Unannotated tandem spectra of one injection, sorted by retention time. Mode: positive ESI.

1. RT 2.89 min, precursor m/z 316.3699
peak_list = [
    (102.128, 999),
    (124.116, 76),
    (155.084, 76),
    (173.022, 64),
    (180.990, 62),
    (192.082, 63),
    (216.897, 68),
    (230.990, 69),
    (233.960, 133),
    (236.868, 67),
    (256.212, 69),
    (263.181, 68),
    (268.803, 170),
    (271.150, 110),
    (274.880, 72),
    (280.334, 66),
    (286.995, 119),
    (287.682, 69),
    (296.081, 102),
    (297.119, 102),
    (299.013, 136),
    (299.912, 95)
]

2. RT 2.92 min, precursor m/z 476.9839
peak_list = [
    (402.009, 55),
    (411.077, 225),
    (411.964, 48),
    (417.941, 61),
    (418.295, 51),
    (419.144, 48),
    (427.988, 522),
    (429.023, 192),
    (430.134, 93),
    (431.867, 77),
    (440.002, 565),
    (441.052, 154),
    (442.019, 100),
    (446.130, 59),
    (446.942, 89),
    (447.955, 76),
    (449.008, 55),
    (457.114, 86),
    (458.030, 614),
    (459.018, 999),
    (460.055, 280),
    (460.920, 52)
]

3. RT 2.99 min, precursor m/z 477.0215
peak_list = [
    (281.884, 298),
    (285.984, 187),
    (324.915, 337),
    (400.842, 188),
    (411.073, 511),
    (416.979, 293),
    (430.095, 204),
    (430.898, 248),
    (432.012, 275),
    (433.142, 260),
    (435.031, 429),
    (439.958, 381),
    (445.086, 261),
    (447.125, 387),
    (457.144, 422),
    (457.538, 273),
    (458.040, 776),
    (458.769, 179),
    (459.101, 626),
    (460.084, 999),
    (460.998, 352),
    (462.400, 174)
]

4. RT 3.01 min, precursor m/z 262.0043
peak_list = [
    (129.857, 91),
    (133.068, 108),
    (157.929, 439),
    (171.933, 153),
    (175.935, 262),
    (176.102, 84),
    (203.890, 333),
    (216.997, 141),
    (217.894, 559),
    (220.959, 80),
    (221.863, 289),
    (224.179, 122),
    (225.068, 89),
    (226.178, 99),
    (233.091, 108),
    (233.951, 999),
    (235.007, 306),
    (241.741, 108),
    (241.995, 141),
    (243.050, 288),
    (243.998, 254),
    (244.124, 89)
]

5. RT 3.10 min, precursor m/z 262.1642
peak_list = [
    (157.925, 487),
    (158.981, 133),
    (159.922, 217),
    (175.021, 228),
    (175.958, 222),
    (177.112, 369),
    (178.115, 155),
    (189.924, 215),
    (194.021, 134),
    (203.913, 782),
    (204.866, 112),
    (206.053, 130),
    (217.905, 490),
    (218.888, 270),
    (221.945, 155),
    (222.898, 138),
    (233.932, 999),
    (235.053, 391),
    (238.195, 114),
    (243.045, 317),
    (244.014, 126),
    (245.124, 437)
]

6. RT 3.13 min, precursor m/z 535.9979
peak_list = [
    (223.039, 450),
    (310.117, 519),
    (311.053, 414),
    (322.866, 294),
    (384.837, 303),
    (385.217, 338),
    (474.148, 456),
    (474.941, 324),
    (488.884, 577),
    (489.990, 361),
    (494.924, 342),
    (498.998, 343),
    (505.966, 330),
    (512.297, 388),
    (513.102, 320),
    (514.459, 306),
    (516.258, 398),
    (516.741, 387),
    (516.975, 530),
    (518.039, 844),
    (519.051, 999),
    (520.019, 727)
]

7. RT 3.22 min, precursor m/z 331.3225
peak_list = [
    (146.991, 35),
    (152.043, 72),
    (167.084, 29),
    (169.109, 27),
    (185.100, 31),
    (203.084, 34),
    (258.948, 103),
    (271.932, 28),
    (274.100, 72),
    (285.090, 105),
    (287.863, 57),
    (302.056, 28),
    (303.084, 81),
    (303.991, 33),
    (308.988, 34),
    (309.855, 47),
    (312.100, 116),
    (313.123, 999),
    (313.383, 44),
    (314.112, 282),
    (315.013, 73),
    (322.079, 57)
]

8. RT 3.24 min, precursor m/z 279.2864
peak_list = [
    (115.115, 188),
    (135.102, 215),
    (149.103, 285),
    (162.840, 206),
    (180.035, 354),
    (201.003, 384),
    (202.928, 337),
    (219.117, 668),
    (220.056, 460),
    (226.053, 176),
    (229.959, 212),
    (233.065, 229),
    (234.951, 382),
    (235.942, 339),
    (244.241, 258),
    (249.897, 211),
    (251.072, 257),
    (255.919, 261),
    (260.003, 222),
    (261.030, 892),
    (262.006, 999),
    (263.099, 221)
]

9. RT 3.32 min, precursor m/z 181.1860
peak_list = [
    (111.020, 38),
    (121.020, 162),
    (121.145, 46),
    (123.078, 999),
    (125.111, 17),
    (125.959, 46),
    (134.990, 37),
    (135.180, 72),
    (139.091, 111),
    (139.991, 28),
    (161.014, 110),
    (162.031, 233),
    (163.069, 712),
    (164.010, 125)
]

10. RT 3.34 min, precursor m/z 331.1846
peak_list = [
    (121.148, 68),
    (152.115, 60),
    (164.026, 44),
    (169.014, 138),
    (181.038, 76),
    (182.084, 53),
    (200.147, 42),
    (228.135, 95),
    (258.086, 57),
    (271.111, 54),
    (279.968, 62),
    (291.115, 39),
    (293.990, 41),
    (295.024, 52),
    (301.897, 40),
    (310.118, 86),
    (310.838, 40),
    (311.210, 69),
    (312.089, 122),
    (313.169, 999),
    (314.057, 193),
    (321.121, 93)
]

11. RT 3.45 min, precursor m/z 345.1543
peak_list = [
    (169.092, 146),
    (170.089, 20),
    (313.076, 999),
    (314.087, 172),
    (327.111, 72),
    (328.072, 36)
]

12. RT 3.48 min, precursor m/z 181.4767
peak_list = [
    (101.072, 13),
    (112.059, 53),
    (119.080, 13),
    (121.084, 575),
    (122.088, 19),
    (123.052, 75),
    (125.108, 10),
    (137.059, 19),
    (138.109, 999),
    (139.115, 42),
    (153.053, 15),
    (162.059, 104),
    (162.205, 33),
    (163.058, 44)
]

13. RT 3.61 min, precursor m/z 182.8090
peak_list = [
    (105.107, 40),
    (111.077, 21),
    (119.073, 51),
    (121.078, 999),
    (123.002, 224),
    (124.116, 38),
    (130.897, 11),
    (135.116, 525),
    (136.145, 35),
    (137.031, 205),
    (137.984, 21),
    (139.082, 457),
    (142.958, 11),
    (144.926, 11),
    (147.067, 45),
    (154.147, 19),
    (161.051, 15),
    (163.082, 871),
    (164.109, 54),
    (164.962, 89)
]

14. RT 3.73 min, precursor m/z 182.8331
peak_list = [
    (108.115, 70),
    (117.093, 128),
    (119.082, 38),
    (121.076, 650),
    (123.108, 489),
    (123.991, 138),
    (125.115, 38),
    (133.053, 97),
    (134.147, 70),
    (135.097, 329),
    (135.990, 92),
    (137.174, 165),
    (139.043, 273),
    (140.109, 131),
    (142.048, 95),
    (153.178, 79),
    (159.952, 128),
    (163.093, 999),
    (164.066, 98),
    (165.053, 155),
    (169.082, 47),
    (172.959, 67)
]

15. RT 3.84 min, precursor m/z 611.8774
peak_list = [
    (304.115, 280),
    (423.304, 307),
    (430.114, 422),
    (511.428, 269),
    (520.899, 273),
    (537.935, 355),
    (548.075, 345),
    (548.833, 294),
    (552.032, 266),
    (552.979, 278),
    (564.806, 468),
    (565.137, 316),
    (566.892, 367),
    (567.971, 294),
    (580.241, 285),
    (580.587, 345),
    (583.804, 334),
    (591.957, 358),
    (592.142, 349),
    (592.989, 599),
    (594.007, 999),
    (594.982, 607)
]

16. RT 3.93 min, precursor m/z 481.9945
peak_list = [
    (299.912, 109),
    (301.085, 126),
    (312.176, 93),
    (317.951, 194),
    (318.203, 97),
    (320.069, 132),
    (323.093, 89),
    (342.129, 73),
    (378.027, 224),
    (390.134, 80),
    (405.272, 164),
    (405.917, 999),
    (407.022, 364),
    (421.072, 127),
    (421.988, 96),
    (454.045, 96),
    (461.895, 109),
    (462.071, 98),
    (463.088, 197),
    (464.050, 727),
    (465.065, 289),
    (466.049, 108)
]

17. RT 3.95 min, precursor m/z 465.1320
peak_list = [
    (183.024, 271),
    (244.068, 405),
    (281.954, 481),
    (282.999, 181),
    (283.999, 280),
    (304.052, 201),
    (362.085, 235),
    (404.970, 238),
    (406.006, 384),
    (409.982, 217),
    (418.045, 179),
    (419.083, 229),
    (420.072, 651),
    (420.986, 250),
    (422.019, 354),
    (428.051, 216),
    (435.446, 209),
    (438.033, 186),
    (446.104, 655),
    (447.079, 999),
    (448.050, 595),
    (449.087, 396)
]

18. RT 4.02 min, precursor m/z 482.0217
peak_list = [
    (291.943, 168),
    (299.971, 208),
    (301.032, 155),
    (303.082, 224),
    (375.142, 161),
    (378.116, 181),
    (406.044, 219),
    (419.973, 154),
    (421.934, 150),
    (434.009, 229),
    (437.128, 335),
    (445.871, 199),
    (453.029, 198),
    (454.052, 396),
    (454.977, 199),
    (462.196, 175),
    (462.995, 434),
    (463.656, 156),
    (464.057, 999),
    (464.799, 197),
    (465.020, 618),
    (465.137, 165)
]

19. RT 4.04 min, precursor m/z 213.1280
peak_list = [
    (109.145, 49),
    (133.146, 64),
    (134.065, 94),
    (137.053, 79),
    (147.115, 90),
    (149.862, 182),
    (155.023, 442),
    (156.114, 47),
    (168.105, 13),
    (169.038, 999),
    (170.111, 75),
    (175.102, 175),
    (183.113, 539),
    (193.116, 515),
    (194.061, 99),
    (194.955, 21),
    (200.178, 156),
    (202.110, 16)
]

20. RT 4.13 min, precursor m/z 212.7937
peak_list = [
    (100.084, 107),
    (109.021, 81),
    (137.084, 80),
    (150.022, 169),
    (153.022, 176),
    (155.083, 658),
    (156.084, 83),
    (165.073, 510),
    (166.052, 129),
    (168.052, 117),
    (168.928, 70),
    (169.139, 195),
    (169.897, 82),
    (174.147, 242),
    (183.100, 482),
    (184.168, 209),
    (185.165, 55),
    (192.996, 999),
    (194.091, 242),
    (195.053, 103)
]

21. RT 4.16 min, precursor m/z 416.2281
peak_list = [
    (203.147, 33),
    (205.051, 61),
    (249.193, 34),
    (280.803, 33),
    (293.026, 31),
    (314.037, 34),
    (326.125, 35),
    (327.119, 37),
    (328.044, 58),
    (356.068, 34),
    (369.170, 48),
    (371.173, 466),
    (372.168, 93),
    (379.156, 32),
    (381.177, 148),
    (381.990, 50),
    (389.119, 67),
    (397.137, 157),
    (398.065, 195),
    (399.170, 999),
    (399.656, 42),
    (400.136, 173)
]

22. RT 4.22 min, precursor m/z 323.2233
peak_list = [
    (235.042, 34),
    (245.068, 36),
    (246.036, 149),
    (247.020, 169),
    (248.005, 31),
    (287.103, 120),
    (288.060, 20),
    (304.210, 11),
    (305.051, 999),
    (306.044, 122)
]

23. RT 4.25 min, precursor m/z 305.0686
peak_list = [
    (163.019, 64),
    (165.167, 41),
    (187.081, 35),
    (199.022, 56),
    (235.046, 119),
    (241.076, 44),
    (245.023, 194),
    (246.005, 507),
    (246.996, 290),
    (247.989, 62),
    (248.989, 82),
    (259.066, 114),
    (262.939, 88),
    (263.091, 39),
    (269.131, 54),
    (277.013, 149),
    (280.809, 109),
    (285.206, 47),
    (285.936, 34),
    (286.119, 45),
    (287.019, 999),
    (288.081, 196)
]

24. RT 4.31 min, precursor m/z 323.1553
peak_list = [
    (123.022, 35),
    (132.129, 26),
    (176.225, 48),
    (179.907, 36),
    (210.243, 26),
    (234.939, 39),
    (244.923, 41),
    (246.069, 103),
    (247.007, 200),
    (258.026, 26),
    (259.116, 27),
    (262.055, 33),
    (267.043, 102),
    (276.964, 24),
    (282.024, 34),
    (287.023, 138),
    (293.980, 35),
    (296.178, 22),
    (296.931, 24),
    (304.039, 126),
    (305.067, 999),
    (306.064, 120)
]

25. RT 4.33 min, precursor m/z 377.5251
peak_list = [
    (172.028, 129),
    (216.033, 318),
    (217.117, 72),
    (218.136, 60),
    (235.011, 170),
    (276.989, 59),
    (278.116, 71),
    (288.996, 179),
    (303.033, 84),
    (304.975, 126),
    (321.000, 210),
    (322.054, 120),
    (331.021, 78),
    (332.055, 90),
    (333.079, 120),
    (334.109, 999),
    (335.111, 187),
    (347.029, 205),
    (349.033, 80),
    (350.055, 205),
    (358.089, 66),
    (359.031, 78)
]

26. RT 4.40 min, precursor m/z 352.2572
peak_list = [
    (165.948, 139),
    (191.981, 466),
    (216.001, 355),
    (233.956, 373),
    (234.993, 396),
    (236.023, 182),
    (237.031, 153),
    (261.980, 157),
    (279.912, 149),
    (296.002, 206),
    (306.083, 156),
    (308.032, 150),
    (309.021, 183),
    (309.985, 159),
    (321.107, 127),
    (322.014, 450),
    (323.035, 201),
    (324.024, 999),
    (325.063, 442),
    (333.090, 236),
    (334.044, 434),
    (335.017, 183)
]

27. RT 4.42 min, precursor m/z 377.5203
peak_list = [
    (198.018, 59),
    (216.018, 64),
    (251.121, 99),
    (260.052, 63),
    (290.095, 66),
    (292.175, 73),
    (293.031, 138),
    (302.954, 63),
    (317.937, 70),
    (330.190, 60),
    (331.059, 151),
    (333.067, 74),
    (334.087, 180),
    (348.121, 89),
    (349.003, 252),
    (350.006, 143),
    (358.076, 999),
    (359.014, 367),
    (360.044, 470),
    (360.985, 135),
    (361.190, 88),
    (375.916, 81)
]

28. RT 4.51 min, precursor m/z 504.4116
peak_list = [
    (204.983, 102),
    (249.047, 50),
    (265.023, 42),
    (283.127, 57),
    (293.018, 52),
    (309.097, 58),
    (336.101, 43),
    (367.132, 39),
    (431.132, 41),
    (443.955, 39),
    (459.207, 492),
    (460.239, 150),
    (461.165, 39),
    (461.991, 54),
    (469.154, 100),
    (470.021, 45),
    (473.918, 41),
    (476.333, 51),
    (485.079, 103),
    (486.151, 135),
    (487.183, 999),
    (488.164, 324)
]

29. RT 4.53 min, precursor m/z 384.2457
peak_list = [
    (123.115, 239),
    (165.073, 480),
    (183.110, 218),
    (285.189, 452),
    (292.126, 178),
    (294.057, 290),
    (303.253, 209),
    (304.036, 271),
    (304.833, 201),
    (305.886, 163),
    (331.033, 733),
    (336.866, 162),
    (338.055, 418),
    (338.358, 938),
    (339.030, 294),
    (340.908, 164),
    (355.092, 238),
    (356.060, 999),
    (357.161, 210),
    (365.074, 344),
    (366.122, 419),
    (367.138, 210)
]

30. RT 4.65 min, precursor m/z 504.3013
peak_list = [
    (201.011, 186),
    (310.009, 389),
    (345.052, 243),
    (369.041, 199),
    (380.025, 211),
    (413.000, 319),
    (432.134, 193),
    (443.086, 262),
    (444.057, 194),
    (445.997, 189),
    (457.963, 238),
    (459.063, 544),
    (460.258, 217),
    (461.071, 228),
    (469.163, 283),
    (475.115, 270),
    (484.999, 714),
    (485.291, 297),
    (486.020, 999),
    (487.171, 965),
    (487.939, 456),
    (488.172, 273)
]

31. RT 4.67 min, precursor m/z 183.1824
peak_list = [
    (107.142, 82),
    (119.075, 52),
    (123.061, 187),
    (125.051, 28),
    (135.021, 63),
    (136.082, 60),
    (139.047, 67),
    (142.006, 45),
    (147.083, 13),
    (152.973, 31),
    (153.803, 28),
    (163.018, 849),
    (164.090, 283),
    (165.104, 999),
    (167.116, 47)
]

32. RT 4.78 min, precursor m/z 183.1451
peak_list = [
    (107.002, 130),
    (111.137, 193),
    (117.097, 171),
    (119.113, 90),
    (121.097, 326),
    (123.056, 203),
    (125.065, 134),
    (127.020, 38),
    (133.025, 134),
    (135.063, 466),
    (137.147, 46),
    (139.036, 153),
    (141.909, 82),
    (147.029, 175),
    (153.083, 28),
    (163.005, 999),
    (164.042, 324),
    (165.183, 467)
]

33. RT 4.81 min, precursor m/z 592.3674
peak_list = [
    (205.093, 113),
    (338.138, 75),
    (380.996, 70),
    (493.020, 62),
    (518.067, 95),
    (531.111, 112),
    (534.982, 93),
    (547.172, 463),
    (548.211, 171),
    (548.421, 62),
    (549.239, 66),
    (550.052, 75),
    (554.987, 69),
    (556.960, 148),
    (557.200, 66),
    (557.996, 75),
    (573.073, 321),
    (573.867, 89),
    (574.113, 184),
    (575.148, 999),
    (575.804, 70),
    (576.201, 227)
]

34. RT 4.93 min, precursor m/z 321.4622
peak_list = [
    (137.134, 33),
    (151.038, 71),
    (180.998, 36),
    (207.048, 251),
    (221.930, 35),
    (243.078, 142),
    (244.009, 44),
    (247.171, 28),
    (257.054, 43),
    (261.044, 32),
    (271.011, 921),
    (272.017, 119),
    (272.942, 32),
    (274.963, 203),
    (284.856, 51),
    (289.015, 999),
    (289.973, 220),
    (298.952, 37),
    (302.084, 90),
    (303.042, 381),
    (304.033, 80),
    (304.953, 312)
]

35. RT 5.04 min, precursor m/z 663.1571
peak_list = [
    (343.025, 328),
    (496.239, 131),
    (503.048, 146),
    (532.054, 179),
    (551.241, 655),
    (551.438, 173),
    (552.260, 216),
    (602.087, 206),
    (605.013, 134),
    (607.255, 999),
    (607.551, 346),
    (608.306, 267),
    (614.930, 136),
    (621.143, 156),
    (625.914, 156),
    (631.041, 143),
    (635.293, 162),
    (643.083, 317),
    (643.862, 392),
    (644.115, 253),
    (645.082, 568),
    (646.086, 697)
]

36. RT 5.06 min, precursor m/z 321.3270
peak_list = [
    (216.116, 191),
    (218.055, 171),
    (219.064, 138),
    (228.992, 137),
    (229.184, 168),
    (235.135, 217),
    (242.973, 218),
    (251.086, 191),
    (253.033, 156),
    (257.078, 293),
    (261.159, 155),
    (271.032, 748),
    (274.988, 229),
    (277.074, 371),
    (277.985, 162),
    (289.060, 533),
    (290.043, 275),
    (293.043, 171),
    (293.776, 192),
    (302.124, 999),
    (303.103, 693),
    (303.989, 250)
]

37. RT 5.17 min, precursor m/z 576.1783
peak_list = [
    (205.052, 297),
    (248.941, 469),
    (397.064, 177),
    (418.988, 178),
    (459.106, 394),
    (503.186, 845),
    (504.132, 293),
    (513.149, 218),
    (514.899, 306),
    (530.117, 224),
    (531.147, 999),
    (532.095, 372),
    (539.984, 172),
    (541.062, 205),
    (544.711, 195),
    (547.250, 217),
    (557.112, 509),
    (558.068, 888),
    (558.997, 526),
    (559.192, 304),
    (566.544, 187),
    (566.869, 170)
]

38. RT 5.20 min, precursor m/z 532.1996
peak_list = [
    (205.040, 230),
    (356.046, 125),
    (362.101, 148),
    (394.062, 156),
    (428.948, 130),
    (442.206, 170),
    (443.049, 135),
    (459.076, 157),
    (469.108, 214),
    (471.100, 137),
    (472.098, 393),
    (472.917, 133),
    (474.146, 206),
    (483.042, 150),
    (485.146, 157),
    (486.050, 281),
    (487.055, 279),
    (488.087, 184),
    (513.110, 999),
    (514.092, 761),
    (515.137, 810),
    (516.018, 385)
]

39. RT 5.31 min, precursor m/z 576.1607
peak_list = [
    (319.096, 169),
    (487.096, 203),
    (503.080, 352),
    (504.067, 193),
    (505.084, 830),
    (512.178, 142),
    (515.038, 192),
    (516.017, 187),
    (530.064, 251),
    (531.117, 170),
    (531.985, 157),
    (535.119, 280),
    (539.078, 242),
    (540.079, 148),
    (541.039, 172),
    (542.060, 149),
    (548.067, 175),
    (557.118, 609),
    (558.051, 999),
    (559.018, 531),
    (559.332, 137),
    (560.134, 391)
]

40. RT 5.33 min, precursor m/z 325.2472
peak_list = [
    (166.993, 442),
    (195.043, 44),
    (197.072, 79),
    (201.069, 109),
    (237.000, 40),
    (243.094, 35),
    (249.003, 117),
    (257.064, 49),
    (261.100, 113),
    (262.102, 36),
    (263.020, 127),
    (265.133, 60),
    (271.047, 149),
    (279.051, 43),
    (283.087, 99),
    (289.060, 999),
    (290.099, 149),
    (297.105, 61),
    (306.115, 101),
    (307.084, 857),
    (308.076, 195),
    (314.978, 219)
]

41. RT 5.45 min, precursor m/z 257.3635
peak_list = [
    (121.084, 23),
    (129.053, 56),
    (140.174, 29),
    (143.897, 61),
    (175.025, 21),
    (179.100, 40),
    (181.116, 39),
    (181.928, 21),
    (210.966, 20),
    (211.214, 69),
    (212.069, 141),
    (215.068, 66),
    (221.088, 118),
    (221.241, 51),
    (222.200, 42),
    (227.085, 30),
    (227.991, 25),
    (229.146, 34),
    (238.083, 64),
    (239.144, 999),
    (240.143, 80),
    (244.028, 58)
]

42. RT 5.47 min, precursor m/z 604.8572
peak_list = [
    (328.071, 161),
    (329.095, 264),
    (331.033, 194),
    (443.012, 138),
    (543.046, 179),
    (544.009, 180),
    (545.054, 224),
    (557.795, 139),
    (559.075, 236),
    (559.564, 189),
    (560.017, 194),
    (562.798, 161),
    (567.042, 141),
    (569.105, 210),
    (570.994, 157),
    (572.057, 162),
    (575.163, 351),
    (585.116, 893),
    (586.119, 995),
    (586.642, 174),
    (587.058, 999),
    (588.083, 721)
]

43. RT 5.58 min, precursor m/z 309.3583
peak_list = [
    (121.116, 61),
    (175.147, 70),
    (249.000, 58),
    (251.268, 83),
    (255.153, 53),
    (262.096, 78),
    (263.115, 135),
    (263.994, 71),
    (271.117, 77),
    (273.171, 51),
    (277.078, 75),
    (279.992, 86),
    (281.060, 999),
    (282.042, 124),
    (282.991, 69),
    (284.022, 46),
    (289.898, 78),
    (290.117, 51),
    (291.050, 437),
    (291.158, 61),
    (292.125, 131),
    (293.084, 79)
]

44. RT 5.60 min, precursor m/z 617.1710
peak_list = [
    (288.053, 115),
    (297.111, 56),
    (306.061, 91),
    (325.079, 47),
    (343.007, 99),
    (351.073, 92),
    (399.180, 56),
    (455.194, 132),
    (456.114, 43),
    (481.096, 347),
    (482.049, 61),
    (488.215, 66),
    (500.129, 35),
    (555.131, 34),
    (573.219, 222),
    (574.113, 34),
    (581.177, 40),
    (582.120, 37),
    (597.963, 71),
    (599.167, 999),
    (600.120, 452),
    (601.163, 108)
]

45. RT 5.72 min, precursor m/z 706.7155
peak_list = [
    (366.216, 49),
    (398.347, 741),
    (399.412, 251),
    (427.397, 41),
    (503.147, 54),
    (560.381, 999),
    (561.025, 45),
    (561.316, 610),
    (562.377, 178),
    (563.138, 50),
    (619.272, 46),
    (632.177, 39),
    (656.310, 43),
    (657.024, 70),
    (662.040, 39),
    (670.924, 41),
    (678.772, 40),
    (687.869, 92),
    (688.191, 73),
    (688.672, 64),
    (689.342, 38),
    (693.272, 47)
]

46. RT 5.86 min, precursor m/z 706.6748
peak_list = [
    (398.363, 617),
    (399.295, 245),
    (560.257, 682),
    (561.307, 550),
    (562.388, 156),
    (624.948, 169),
    (643.053, 137),
    (644.803, 188),
    (658.888, 182),
    (661.902, 134),
    (670.319, 144),
    (671.083, 152),
    (672.016, 152),
    (682.462, 188),
    (683.335, 143),
    (686.987, 531),
    (687.117, 141),
    (688.198, 373),
    (689.070, 173),
    (689.987, 156),
    (696.499, 168),
    (698.022, 999)
]

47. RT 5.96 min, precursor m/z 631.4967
peak_list = [
    (288.082, 86),
    (306.080, 50),
    (326.110, 23),
    (344.130, 16),
    (413.257, 19),
    (423.213, 16),
    (431.193, 25),
    (441.240, 21),
    (470.216, 21),
    (482.246, 17),
    (496.141, 15),
    (509.184, 15),
    (514.070, 16),
    (526.182, 30),
    (569.184, 18),
    (587.204, 209),
    (588.224, 62),
    (595.172, 23),
    (603.171, 22),
    (613.191, 999),
    (614.179, 419),
    (615.163, 85)
]

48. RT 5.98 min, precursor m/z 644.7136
peak_list = [
    (259.107, 58),
    (288.006, 67),
    (364.114, 120),
    (428.153, 44),
    (462.143, 50),
    (485.086, 48),
    (488.102, 462),
    (489.147, 126),
    (561.029, 43),
    (570.123, 40),
    (583.009, 45),
    (596.948, 46),
    (599.012, 42),
    (601.175, 121),
    (601.361, 58),
    (609.147, 120),
    (610.113, 46),
    (625.133, 330),
    (626.138, 343),
    (627.141, 999),
    (628.119, 343),
    (634.998, 85)
]

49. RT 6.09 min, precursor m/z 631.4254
peak_list = [
    (223.142, 34),
    (288.019, 73),
    (306.040, 44),
    (326.066, 37),
    (354.191, 57),
    (423.156, 35),
    (439.168, 50),
    (441.178, 54),
    (457.153, 54),
    (459.201, 86),
    (525.227, 46),
    (526.206, 45),
    (586.081, 32),
    (587.268, 127),
    (588.200, 51),
    (593.978, 31),
    (595.201, 119),
    (595.983, 36),
    (612.216, 160),
    (613.170, 999),
    (614.157, 344),
    (615.212, 82)
]

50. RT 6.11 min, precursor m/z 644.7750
peak_list = [
    (306.111, 44),
    (354.134, 45),
    (481.330, 46),
    (488.093, 49),
    (583.141, 55),
    (585.974, 48),
    (597.922, 60),
    (598.178, 45),
    (598.933, 47),
    (599.879, 45),
    (601.221, 147),
    (602.138, 83),
    (607.051, 54),
    (608.149, 131),
    (609.126, 152),
    (610.137, 114),
    (616.113, 45),
    (621.441, 52),
    (625.142, 248),
    (626.212, 466),
    (627.126, 999),
    (628.109, 317)
]

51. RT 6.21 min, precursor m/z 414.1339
peak_list = [
    (350.128, 19),
    (353.024, 19),
    (354.083, 51),
    (366.115, 20),
    (368.075, 313),
    (369.073, 78),
    (371.031, 58),
    (372.090, 37),
    (373.064, 40),
    (381.047, 18),
    (386.036, 18),
    (394.182, 37),
    (395.107, 27),
    (396.053, 999),
    (397.037, 202),
    (398.037, 28),
    (399.025, 65),
    (400.021, 26),
    (406.883, 20),
    (407.295, 40),
    (408.277, 17),
    (412.081, 72)
]

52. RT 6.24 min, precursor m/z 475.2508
peak_list = [
    (219.100, 64),
    (329.138, 126),
    (347.197, 331),
    (348.256, 89),
    (385.023, 65),
    (414.015, 999),
    (415.002, 281),
    (416.026, 82),
    (427.126, 70),
    (428.049, 89),
    (428.940, 62),
    (431.110, 82),
    (438.130, 75),
    (439.183, 127),
    (440.087, 63),
    (455.235, 170),
    (456.146, 276),
    (457.085, 223),
    (457.296, 236),
    (458.177, 398),
    (459.051, 103),
    (459.416, 62)
]

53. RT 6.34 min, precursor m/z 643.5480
peak_list = [
    (273.090, 41),
    (290.036, 28),
    (291.026, 35),
    (308.289, 35),
    (336.146, 73),
    (354.193, 31),
    (355.121, 26),
    (423.142, 27),
    (467.111, 46),
    (512.253, 28),
    (520.227, 39),
    (538.233, 87),
    (580.289, 59),
    (590.078, 29),
    (607.250, 29),
    (608.169, 257),
    (609.204, 166),
    (625.234, 486),
    (626.199, 999),
    (627.141, 439),
    (627.290, 50),
    (628.131, 101)
]

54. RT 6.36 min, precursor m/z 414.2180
peak_list = [
    (227.120, 27),
    (250.180, 32),
    (255.211, 62),
    (272.130, 49),
    (352.088, 34),
    (353.073, 43),
    (366.996, 38),
    (368.001, 281),
    (369.020, 123),
    (371.034, 97),
    (378.006, 35),
    (385.950, 56),
    (388.240, 44),
    (391.086, 32),
    (394.214, 30),
    (395.094, 101),
    (396.024, 999),
    (397.039, 339),
    (397.308, 48),
    (398.068, 103),
    (399.029, 65),
    (407.018, 31)
]

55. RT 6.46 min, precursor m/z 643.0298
peak_list = [
    (272.033, 61),
    (273.076, 62),
    (290.067, 54),
    (336.201, 46),
    (352.093, 58),
    (354.196, 107),
    (423.199, 43),
    (457.252, 53),
    (520.291, 63),
    (536.261, 42),
    (538.230, 85),
    (580.302, 49),
    (596.155, 69),
    (598.225, 55),
    (607.259, 48),
    (608.200, 310),
    (609.194, 123),
    (623.231, 153),
    (624.224, 511),
    (625.216, 674),
    (626.199, 999),
    (627.208, 312)
]

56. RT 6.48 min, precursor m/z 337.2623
peak_list = [
    (132.111, 71),
    (146.094, 102),
    (189.914, 119),
    (203.033, 73),
    (205.102, 111),
    (207.064, 255),
    (208.025, 76),
    (217.045, 173),
    (221.105, 107),
    (222.039, 851),
    (261.977, 312),
    (276.197, 76),
    (277.037, 157),
    (290.108, 92),
    (291.066, 216),
    (293.208, 81),
    (295.100, 79),
    (301.068, 83),
    (309.087, 120),
    (318.211, 81),
    (319.080, 999),
    (320.021, 252)
]

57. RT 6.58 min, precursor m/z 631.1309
peak_list = [
    (274.079, 87),
    (275.113, 120),
    (292.116, 205),
    (312.090, 38),
    (338.183, 258),
    (339.147, 38),
    (353.119, 55),
    (356.208, 55),
    (371.138, 51),
    (524.203, 114),
    (525.203, 32),
    (526.262, 96),
    (542.164, 56),
    (585.245, 64),
    (593.170, 46),
    (594.182, 59),
    (595.167, 111),
    (601.209, 108),
    (611.237, 999),
    (612.199, 535),
    (613.171, 440),
    (614.202, 139)
]

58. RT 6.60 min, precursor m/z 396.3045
peak_list = [
    (145.120, 219),
    (147.101, 229),
    (157.143, 286),
    (175.092, 232),
    (225.073, 279),
    (253.176, 237),
    (269.159, 230),
    (282.174, 231),
    (327.276, 510),
    (349.157, 367),
    (350.099, 382),
    (351.041, 425),
    (368.109, 478),
    (371.726, 236),
    (376.073, 631),
    (377.101, 489),
    (378.112, 999),
    (379.107, 742),
    (380.147, 200),
    (381.282, 320),
    (382.240, 581),
    (394.158, 351)
]

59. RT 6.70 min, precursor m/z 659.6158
peak_list = [
    (288.077, 21),
    (306.107, 29),
    (354.199, 23),
    (480.252, 12),
    (554.235, 18),
    (597.247, 23),
    (615.200, 64),
    (615.357, 17),
    (616.286, 29),
    (623.204, 131),
    (624.253, 49),
    (625.174, 18),
    (641.226, 999),
    (642.212, 381),
    (643.190, 78)
]

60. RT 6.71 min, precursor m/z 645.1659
peak_list = [
    (257.112, 24),
    (275.102, 58),
    (292.077, 41),
    (308.200, 19),
    (336.141, 25),
    (354.180, 40),
    (424.225, 28),
    (441.230, 19),
    (495.164, 18),
    (540.214, 146),
    (541.202, 46),
    (558.343, 20),
    (608.163, 54),
    (609.191, 86),
    (610.239, 43),
    (611.290, 19),
    (625.313, 51),
    (626.192, 96),
    (626.773, 29),
    (627.232, 999),
    (628.191, 403),
    (629.165, 60)
]

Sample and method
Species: Fungi
MS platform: amaZon X
Preparation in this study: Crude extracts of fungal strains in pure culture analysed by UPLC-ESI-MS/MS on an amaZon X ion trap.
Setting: root endosphere isolate
Method: UPLC-ESI-MS/MS, amaZon X
Material: crude extract of pure fungal culture
Study: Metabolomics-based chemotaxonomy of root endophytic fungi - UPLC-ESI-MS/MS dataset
